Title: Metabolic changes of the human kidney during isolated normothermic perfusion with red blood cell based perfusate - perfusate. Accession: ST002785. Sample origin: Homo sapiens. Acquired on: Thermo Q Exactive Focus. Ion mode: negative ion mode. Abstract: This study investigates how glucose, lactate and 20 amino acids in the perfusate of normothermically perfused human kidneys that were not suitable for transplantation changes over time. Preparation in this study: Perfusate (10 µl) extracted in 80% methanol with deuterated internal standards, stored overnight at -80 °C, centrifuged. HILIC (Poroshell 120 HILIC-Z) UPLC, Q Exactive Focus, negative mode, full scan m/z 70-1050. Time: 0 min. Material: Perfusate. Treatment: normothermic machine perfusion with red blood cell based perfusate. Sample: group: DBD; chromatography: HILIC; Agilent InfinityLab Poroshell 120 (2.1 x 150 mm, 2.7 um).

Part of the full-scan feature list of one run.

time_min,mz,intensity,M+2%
5.39,92.034,3.4e4,-
5.40,115.920,1.5e5,-
5.40,287.989,5.2e4,-
5.40,105.019,3.9e4,-
5.41,192.998,3.9e4,-
5.41,186.975,3.8e4,-
5.42,89.007,4.6e4,-
5.42,292.923,5.7e4,-
5.42,392.959,3.9e4,-
5.42,285.270,3.1e4,-
5.43,218.852,3.8e4,-
5.44,92.034,3.9e4,-
5.44,89.001,2.3e5,-
5.45,144.960,3.6e4,-
5.46,125.001,9.7e4,-
5.47,313.051,6.8e4,-
5.47,89.046,2.3e5,-
5.48,89.001,1.9e5,-
5.48,89.042,5.2e4,-
5.48,114.024,4.6e4,-
5.48,237.005,3.8e4,-
5.48,89.006,3.7e4,-
5.48,126.998,3.5e4,-
5.48,135.045,4.9e4,-
5.48,105.019,4.1e4,-
5.48,346.944,3.1e4,-
5.49,270.975,4.4e4,-
5.49,179.034,3.6e4,-
5.51,255.993,3.4e4,-
5.51,235.120,5.6e4,-
5.51,147.056,4.4e4,-
5.51,378.106,4.0e4,-
5.52,141.923,3.2e4,-
5.52,234.819,3.6e4,-
5.53,377.113,7.1e4,-
5.53,213.004,5.7e4,-
5.53,211.008,4.4e4,-
5.53,217.012,9.6e4,-
5.53,132.035,4.6e4,-
5.53,205.052,3.9e4,-
5.54,174.002,2.6e5,-
5.54,188.949,2.4e5,-
5.54,221.012,5.3e4,-
5.54,152.035,3.8e4,-
5.54,925.704,3.7e4,-
5.55,118.927,5.3e4,-
5.55,164.091,5.2e4,-
5.55,228.205,4.2e4,-
5.55,180.059,1.7e5,-
5.56,209.129,3.3e4,-
5.56,92.034,4.1e4,-
5.57,251.115,7.2e4,-
5.57,228.044,3.2e4,-
5.57,288.986,1.8e5,-
5.59,214.859,6.8e4,-
5.59,187.107,2.4e5,-
5.59,89.047,2.3e5,-
5.59,171.831,9.5e4,-
5.59,174.040,5.7e4,-
5.59,105.960,3.3e4,-
5.59,241.030,3.2e4,-
5.60,89.043,3.1e4,-
5.61,89.046,2.3e5,-
5.61,172.030,5.9e4,-
5.61,213.949,4.0e4,-
5.61,181.060,3.6e4,-
5.61,180.078,6.1e4,-
5.61,151.026,5.4e4,-
5.62,89.002,2.4e5,-
5.62,202.041,8.8e4,-
5.62,159.075,8.6e4,-
5.62,276.135,4.3e4,-
5.63,167.836,1.7e5,-
5.63,135.027,1.1e5,-
5.63,157.011,9.8e4,-
5.63,144.066,4.6e4,-
5.63,239.103,4.7e4,-
5.63,228.942,3.9e4,-
5.63,105.019,3.7e4,-
5.64,89.047,2.4e5,-
5.65,214.946,1.4e5,-
5.65,253.119,5.8e4,-
5.65,215.138,5.1e4,-
5.66,151.061,1.3e5,-
5.66,92.034,3.2e4,-
5.68,89.006,4.5e4,-
5.69,194.093,5.5e4,-
5.69,89.041,4.1e4,-
5.69,211.082,3.5e4,-
5.70,89.002,2.2e5,-
5.70,92.034,4.6e4,-
5.71,169.834,1.7e5,-
5.71,243.968,1.3e5,-
5.71,148.096,1.1e5,-
5.71,175.124,7.2e4,-
5.71,118.927,5.0e4,-
5.71,188.049,5.0e4,-
5.71,186.973,4.1e4,-
5.71,134.080,4.0e4,-
5.71,159.919,3.2e4,-
5.71,132.923,3.0e4,-
5.72,186.923,3.6e4,-
5.73,115.021,2.3e5,-
5.73,89.047,2.1e5,-
5.73,162.913,5.9e4,-
5.73,92.034,4.0e4,-
5.74,89.001,1.5e5,-
5.74,91.031,3.4e4,-
5.75,187.001,5.8e4,-
5.75,224.104,3.6e4,-
5.76,191.107,4.7e4,-
5.76,129.017,9.4e4,-
5.77,156.012,4.0e4,-
5.80,89.002,1.6e5,-
5.80,89.042,3.3e4,-
5.82,151.042,4.9e4,-
5.82,118.005,4.6e4,-
5.82,160.954,8.5e4,-
5.83,89.047,1.9e5,-
5.85,89.003,8.1e4,-
5.85,92.034,4.6e4,-
5.86,145.050,7.6e4,-
5.86,151.026,5.2e4,-
5.87,89.002,2.0e5,-
5.88,92.034,4.7e4,-
5.88,118.927,4.6e4,-
5.89,142.051,8.1e4,-
5.91,133.031,1.5e5,-
5.94,89.042,3.6e4,-
5.95,89.002,1.6e5,-
5.96,92.034,4.6e4,-
5.98,89.002,1.5e5,-
5.99,118.927,6.1e4,-
6.00,89.046,1.4e5,-
6.03,125.900,3.1e4,-
6.06,92.034,4.1e4,-
6.07,89.001,1.2e5,-
6.11,92.034,5.4e4,-
6.13,89.047,1.2e5,-
6.13,349.074,2.1e5,-
6.13,89.001,7.0e4,-
6.19,132.012,7.4e4,-
6.21,98.967,3.9e4,-
6.22,89.047,1.0e5,-
6.23,89.002,9.9e4,-
6.26,89.001,9.0e4,-
6.28,89.002,9.3e4,-
6.28,248.080,4.3e4,-
6.30,89.047,1.0e5,-
6.31,326.099,8.3e4,-
6.38,127.001,1.2e5,-
6.43,264.107,5.4e4,-
6.44,89.046,8.3e4,-
6.44,157.872,3.1e4,-
6.46,89.002,8.0e4,-
6.50,127.001,1.5e5,-
6.51,89.002,7.4e4,-
6.51,89.047,5.5e4,-
6.54,171.947,7.5e4,-
6.57,185.043,4.1e4,-
6.59,176.983,3.3e4,-
6.64,89.047,5.7e4,-
6.65,245.894,2.7e5,-
6.65,247.892,3.8e4,-
6.65,151.040,4.3e4,-
6.69,104.043,8.4e4,-
6.69,89.046,6.1e4,-
6.73,201.057,1.9e5,-
6.74,89.002,6.0e4,-
6.75,89.047,5.5e4,-
6.79,200.061,4.9e4,-
6.85,283.103,4.0e4,-
6.90,71.014,7.3e4,-
6.93,196.853,3.7e4,-
7.01,89.047,4.5e4,-
7.04,554.346,7.1e4,-
7.07,187.051,3.5e4,-
7.13,89.047,3.3e4,-
7.20,217.878,3.4e4,-
7.27,89.002,3.5e4,-
7.28,284.117,3.1e4,-
7.32,195.905,2.0e5,-
7.32,297.079,5.4e4,-
7.32,270.091,5.1e4,-
7.32,116.972,5.0e4,-
7.32,164.839,3.3e4,-
7.34,248.080,3.8e4,-
7.35,74.033,3.5e4,-
7.35,162.842,3.4e4,-
7.35,163.840,1.1e5,-
7.35,143.991,4.4e4,-
7.36,276.077,1.6e5,-
7.36,119.000,3.1e4,-
7.37,373.061,5.8e4,-
7.37,196.903,6.3e4,-
7.39,194.046,3.2e4,-
7.40,192.911,7.2e4,-
7.40,107.015,3.8e4,-
7.41,165.837,1.1e5,-
7.42,151.022,3.4e4,-
7.42,237.014,3.1e4,-
7.44,382.954,1.1e5,-
7.45,140.986,8.5e4,-
7.45,322.988,3.6e4,-
7.49,283.029,2.1e5,-
7.51,194.856,3.5e4,-
7.52,278.076,6.1e4,-
7.53,332.083,1.1e5,-
7.53,457.136,5.1e4,-
7.54,304.977,8.3e4,-
7.55,105.017,7.5e4,-
7.56,127.001,2.3e5,-
7.56,282.033,5.7e4,-
7.57,125.900,3.0e4,-
7.58,279.981,2.3e5,-
7.58,346.025,8.3e4,-
7.58,242.960,3.2e4,-
7.59,276.986,1.1e5,-
7.59,216.981,4.5e4,-
7.59,319.006,8.0e4,-
7.61,296.991,4.1e4,-
7.62,466.142,3.0e4,-
7.62,190.859,7.1e4,-
7.63,280.978,5.0e4,-
7.64,223.080,3.1e4,-
7.65,463.093,6.4e4,-
7.67,192.856,5.1e4,-
7.68,280.986,4.3e4,-
7.68,381.101,4.2e4,-
7.69,232.105,3.7e4,-
7.70,547.168,4.5e4,-
7.70,219.034,3.6e4,-
7.70,368.108,1.2e5,-
7.71,366.108,2.6e5,-
7.71,153.017,7.9e4,-
7.71,224.073,1.2e5,-
7.72,105.989,3.6e4,-
7.73,71.014,2.8e5,-
7.73,226.065,5.6e4,-
7.76,243.055,2.7e5,-
7.76,218.033,1.6e5,-
7.76,374.148,9.6e4,-
7.76,261.059,7.5e4,-
7.76,104.021,4.6e4,-
7.77,119.000,3.5e4,-
7.79,264.072,2.3e5,-
7.79,205.052,1.1e5,-
7.79,286.025,1.0e5,-
7.79,448.131,3.6e4,-
7.81,249.095,2.3e5,-
7.81,85.029,8.5e4,-
7.82,118.927,6.8e4,-
7.83,162.049,8.2e4,-
7.83,125.900,3.1e4,-
7.84,117.019,7.2e4,-
7.85,366.163,6.9e4,-
7.85,149.045,1.8e5,-
7.85,321.080,1.6e5,-
7.86,124.066,6.4e4,-
7.86,125.900,3.4e4,-
7.87,247.124,4.1e4,-
7.87,181.008,3.4e4,-
7.88,144.038,5.3e4,-
7.88,371.126,4.2e4,-
7.88,167.083,3.9e4,-
7.88,245.114,3.2e4,-
7.89,117.049,3.3e4,-
7.90,159.939,2.7e5,-
7.91,102.028,3.6e4,-
7.91,204.056,3.1e4,-
7.91,71.014,2.8e5,-
7.91,156.944,5.5e4,-
7.91,119.070,3.7e4,-
7.92,181.138,4.5e4,-
7.92,125.900,4.5e4,-
7.94,267.072,5.2e4,-
7.94,214.047,4.7e4,-
7.95,131.035,2.1e5,-
7.95,344.134,7.6e4,-
7.95,181.136,5.2e4,-
7.95,72.993,3.6e4,-
7.95,181.009,3.3e4,-
7.95,255.072,3.2e4,-
7.95,265.074,3.1e4,-
7.96,165.005,2.5e5,-
7.96,161.935,8.4e4,-
7.96,347.083,5.5e4,-
7.96,125.900,5.3e4,-
7.97,166.013,1.1e5,-
7.97,251.998,4.4e4,-
7.97,168.089,3.2e4,-
7.98,335.049,2.7e5,9
7.98,230.016,1.7e5,-
7.98,168.018,7.0e4,-
7.99,266.946,1.3e5,-
7.99,241.082,1.2e5,-
7.99,169.025,5.1e4,-
8.01,125.900,5.5e4,-
8.02,114.028,4.5e4,-
8.02,147.946,3.9e4,-
8.02,349.099,1.4e5,-
8.02,120.035,1.4e5,-
8.03,147.066,1.8e5,-
8.03,249.024,4.0e4,-
8.04,185.093,7.2e4,-
8.04,125.024,6.0e4,-
8.04,125.900,4.7e4,-
8.04,375.168,3.4e4,-
8.04,376.164,1.1e5,-
8.04,181.138,6.9e4,-
8.05,123.902,1.6e5,-
8.05,287.082,4.8e4,-
8.05,549.183,3.7e4,-
8.05,229.144,1.4e5,-
8.07,71.014,2.7e5,-
8.07,119.000,3.9e4,-
8.07,152.995,4.8e4,-
8.08,137.035,7.9e4,-
8.08,125.900,5.9e4,-
8.09,361.134,2.8e5,-
8.09,218.103,2.5e5,-
8.09,209.063,3.4e4,-
8.10,153.992,4.5e4,-
8.10,175.025,3.3e4,-
8.10,127.897,3.1e4,-
8.11,71.014,2.6e5,-
8.11,281.099,5.6e4,-
8.11,305.996,5.2e4,-
8.11,257.087,4.3e4,-
8.11,279.002,4.1e4,-
8.11,75.009,1.2e5,-
8.12,400.182,3.2e4,-
8.13,383.116,3.6e4,-
8.14,156.912,6.0e4,-
8.14,306.993,1.7e5,-
8.15,71.014,2.5e5,-
8.15,267.091,4.8e4,-
8.15,362.138,4.2e4,-
8.16,125.900,5.8e4,-
8.16,178.944,3.6e4,-
8.17,284.049,1.5e5,-
8.18,187.041,2.3e5,-
8.18,207.068,1.7e5,-
8.18,278.092,1.2e5,-
8.18,186.045,4.4e4,-
8.18,243.045,3.5e4,-
8.18,399.127,4.8e4,-
8.18,119.001,3.6e4,-
8.19,125.900,4.6e4,-
8.19,239.030,4.1e4,-
8.19,270.063,4.0e4,-
8.19,299.007,1.7e5,-
8.20,160.061,9.6e4,-
8.21,323.095,1.3e5,-
8.21,243.096,7.3e4,-
8.21,363.150,2.7e5,-
8.21,203.053,1.9e5,-
8.21,184.079,3.5e4,-
8.21,159.886,3.4e4,-
8.22,71.014,2.1e5,-
8.22,158.910,3.4e4,-
8.23,229.119,1.4e5,-
8.23,104.043,3.1e4,-
8.24,246.071,1.5e5,-
8.24,206.072,4.5e4,-
8.24,326.108,3.9e4,-
8.24,364.154,3.5e4,-
8.24,280.092,3.9e4,-
8.26,263.074,1.6e5,-
8.26,328.124,1.6e5,-
8.26,116.035,6.6e4,-
8.26,221.049,5.2e4,-
8.26,249.061,3.4e4,-
8.26,415.120,6.2e4,-
8.26,228.080,3.6e4,-
8.27,292.115,3.7e4,-
8.28,315.142,3.2e4,-
8.28,309.101,5.3e4,-
8.29,312.119,4.0e4,-
8.29,228.960,3.2e4,-
8.30,210.038,9.8e4,-
8.30,181.136,9.5e4,-
8.30,119.069,4.0e4,-
8.31,213.012,3.9e4,-
8.31,227.960,2.3e5,-
8.31,125.900,4.2e4,-
8.32,375.058,5.4e4,-
8.33,468.157,7.1e4,-
8.33,310.150,6.8e4,-
8.33,559.185,3.1e4,-
8.34,346.150,9.0e4,-
8.34,181.007,7.9e4,-
8.34,119.000,3.9e4,-
8.34,286.047,3.6e4,-
8.35,561.201,5.2e4,-
8.35,432.136,5.0e4,-
8.35,215.103,3.3e4,-
8.36,312.165,7.1e4,-
8.39,125.900,4.7e4,-
8.40,127.076,7.4e4,-
